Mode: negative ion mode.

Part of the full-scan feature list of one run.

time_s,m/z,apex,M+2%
137,228.161,6.0e4,-
137,407.091,4.2e4,-
138,276.012,1.2e5,-
138,404.089,2.1e5,-
140,420.084,2.3e5,-
141,453.108,2.7e5,-
142,452.110,7.5e4,-
142,127.077,4.3e4,-
143,129.056,5.0e5,-
143,406.089,1.6e5,-
143,116.080,6.1e4,-
143,183.030,5.1e4,-
146,99.009,4.0e5,-
148,509.113,1.4e5,-
148,911.198,8.7e4,-
148,135.057,6.7e4,-
148,163.077,5.8e4,-
148,483.400,5.5e4,-
148,173.057,5.3e4,-
148,197.057,4.9e4,-
148,134.048,4.8e4,-
148,910.201,4.2e4,-
149,166.055,4.6e5,-
149,927.193,6.9e4,-
149,153.031,6.4e4,-
149,183.103,5.3e4,-
149,300.084,5.2e4,-
151,137.025,6.9e4,-
151,193.026,6.0e4,-
151,317.052,5.0e4,-
151,120.781,4.5e4,-
151,199.098,4.2e4,-
152,486.125,1.5e5,-
152,587.092,3.2e5,-
152,483.154,1.6e5,-
152,988.234,1.1e5,-
152,483.146,1.0e5,-
152,990.234,8.2e4,-
152,483.164,6.0e4,-
152,169.088,4.4e4,-
154,521.065,8.8e4,-
154,433.081,7.1e4,-
154,167.047,7.1e4,-
154,155.083,5.1e4,-
155,989.231,2.4e5,-
155,198.955,7.6e4,-
155,172.992,6.1e4,-
155,259.043,4.4e4,-
156,586.096,1.6e5,-
157,129.020,5.2e5,-
157,272.042,4.9e5,-
157,192.067,2.5e5,-
157,79.957,7.1e4,-
157,261.032,6.6e4,-
157,482.839,5.4e4,-
157,438.108,4.9e4,-
157,259.013,4.4e4,-
158,577.124,2.6e5,-
158,266.067,1.1e5,-
158,505.099,1.2e5,-
158,103.003,5.5e4,-
158,241.120,5.3e4,-
159,541.051,1.3e5,-
160,482.829,4.6e4,-
161,259.017,1.3e5,-
161,417.097,6.4e4,-
161,259.527,5.7e4,-
161,448.079,4.3e4,-
161,861.558,4.2e4,-
163,125.036,1.4e5,-
163,308.026,5.9e4,-
163,790.554,4.4e4,-
164,260.034,5.4e5,-
164,466.089,1.8e5,-
164,536.096,3.9e5,-
164,259.020,1.5e5,-
164,112.004,7.9e4,-
164,259.142,5.6e4,-
164,386.003,5.0e4,-
164,379.106,4.6e4,-
166,260.530,3.9e5,-
166,957.206,1.1e5,-
166,696.167,9.4e4,-
166,508.117,7.0e4,-
166,254.698,6.5e4,-
167,520.073,3.4e5,-
167,537.099,1.2e5,-
167,75.009,1.7e5,-
167,483.081,1.6e5,-
167,116.035,1.1e5,-
167,169.062,9.2e4,-
167,184.026,5.6e4,-
168,449.076,1.7e5,-
168,394.105,1.2e5,-
168,483.392,4.2e4,-
169,395.101,4.2e5,-
169,190.055,3.3e5,-
169,101.061,3.1e5,-
169,453.095,1.4e5,-
169,468.090,1.3e5,-
169,155.047,7.2e4,-
169,956.209,6.3e4,-
169,103.004,6.1e4,-
169,240.029,5.6e4,-
169,483.404,5.1e4,-
169,172.026,5.1e4,-
170,473.073,9.0e4,-
170,578.128,8.2e4,-
170,186.041,2.1e5,-
170,85.013,7.7e4,-
170,157.015,7.5e4,-
170,259.144,4.5e4,-
171,526.073,4.3e4,-
172,418.081,4.0e5,-
172,928.211,1.9e5,-
172,393.086,9.3e4,-
173,417.085,9.1e4,-
173,105.019,3.2e5,-
173,75.009,1.8e5,-
173,169.015,4.2e4,-
175,929.208,4.3e5,12
175,897.182,2.1e5,14
175,868.192,2.0e5,-
175,102.020,1.6e5,-
175,298.998,7.9e4,-
175,548.106,7.9e4,-
175,130.015,5.5e4,-
175,945.185,4.8e4,-
175,183.030,4.6e4,-
175,837.162,4.3e4,-
176,419.065,4.2e5,2
176,366.352,1.9e5,-
176,869.189,4.6e5,15
176,390.074,3.0e5,-
176,353.050,2.0e5,-
176,172.958,1.3e5,-
176,445.078,1.0e5,-
176,418.069,9.1e4,-
176,231.032,8.7e4,-
176,168.031,7.2e4,-
176,438.095,5.8e4,-
176,130.088,4.5e4,-
176,112.999,4.2e4,-
177,367.089,1.4e5,-
177,507.079,4.5e4,-
178,198.866,1.0e5,-
178,527.069,7.1e4,-
178,426.104,6.1e4,-
178,778.568,5.6e4,-
179,194.869,4.9e5,-
179,196.867,4.8e5,-
179,105.936,3.4e5,-
179,348.964,1.3e5,-
179,896.186,9.4e4,-
179,103.004,9.4e4,-
179,126.020,4.7e4,-
179,392.431,4.3e4,-
180,285.800,1.0e5,-
180,309.010,7.5e4,-
180,223.861,5.8e4,-
180,294.801,5.6e4,-
181,203.869,3.9e5,-
181,304.497,3.5e5,-
181,205.868,3.5e5,-
181,219.864,2.8e5,-
181,221.863,2.7e5,-
181,127.898,1.6e5,-
181,347.965,1.5e5,-
181,205.833,1.3e5,-
181,143.035,1.1e5,-
181,207.866,8.8e4,-
181,283.802,7.9e4,-
181,423.073,5.4e4,-
181,354.053,5.3e4,-
181,393.430,5.1e4,-
181,483.399,5.0e4,-
181,850.616,4.6e4,-
181,292.802,4.3e4,-
181,299.997,4.2e4,-
182,216.831,1.7e5,-
182,915.193,1.7e5,-
182,176.039,8.7e4,-
182,914.196,8.0e4,-
182,349.465,5.7e4,-
182,227.794,5.0e4,-
182,349.963,5.0e4,-
182,305.764,4.4e4,-
182,134.047,4.3e4,-
183,337.907,8.5e4,-
183,214.833,4.6e5,-
183,212.835,3.9e5,-
183,125.900,3.0e5,-
183,565.124,2.8e5,8
183,221.801,2.7e5,-
183,225.796,2.2e5,-
183,103.004,2.2e5,-
183,439.091,1.8e5,-
183,107.934,1.7e5,-
183,206.039,1.5e5,-
183,196.062,1.3e5,-
